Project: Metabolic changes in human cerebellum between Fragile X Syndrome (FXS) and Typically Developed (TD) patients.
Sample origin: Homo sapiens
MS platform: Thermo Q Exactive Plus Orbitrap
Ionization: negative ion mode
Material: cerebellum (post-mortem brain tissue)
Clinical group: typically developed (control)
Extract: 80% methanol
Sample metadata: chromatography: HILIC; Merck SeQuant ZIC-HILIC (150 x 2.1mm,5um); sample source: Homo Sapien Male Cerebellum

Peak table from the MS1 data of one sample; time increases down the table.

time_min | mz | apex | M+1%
8.06 | 185.997 | 3.9e4 | -
8.06 | 317.052 | 3.9e4 | -
8.06 | 282.065 | 3.7e4 | -
8.06 | 88.029 | 3.3e4 | -
8.06 | 241.072 | 2.7e4 | -
8.06 | 277.025 | 2.7e4 | -
8.06 | 183.138 | 2.6e4 | -
8.06 | 205.960 | 2.5e4 | -
8.06 | 302.101 | 1.0e5 | 14
8.06 | 275.030 | 4.0e4 | -
8.06 | 406.099 | 3.2e4 | -
8.08 | 115.039 | 1.8e5 | -
8.08 | 140.939 | 1.2e5 | -
8.08 | 304.079 | 8.4e4 | 9
8.08 | 226.048 | 8.0e4 | -
8.08 | 649.305 | 6.6e4 | -
8.08 | 523.271 | 5.4e4 | -
8.08 | 785.412 | 5.3e4 | -
8.08 | 161.970 | 4.5e4 | -
8.08 | 113.047 | 4.1e4 | -
8.08 | 540.217 | 3.8e4 | 33
8.08 | 213.149 | 3.5e4 | -
8.08 | 125.000 | 3.3e4 | -
8.08 | 203.982 | 3.1e4 | -
8.08 | 152.995 | 3.1e4 | -
8.08 | 233.007 | 2.9e4 | -
8.08 | 101.034 | 2.7e4 | -
8.08 | 655.344 | 2.5e4 | 22
8.09 | 342.152 | 2.3e5 | 14
8.11 | 218.078 | 1.9e5 | -
8.11 | 191.019 | 1.5e5 | -
8.11 | 113.023 | 1.5e5 | -
8.11 | 179.055 | 1.4e5 | -
8.11 | 367.105 | 7.0e4 | 17
8.11 | 143.034 | 6.0e4 | -
8.11 | 78.958 | 5.5e4 | -
8.11 | 262.105 | 5.4e4 | -
8.11 | 230.019 | 4.6e4 | -
8.11 | 320.101 | 4.2e4 | -
8.11 | 450.117 | 4.0e4 | -
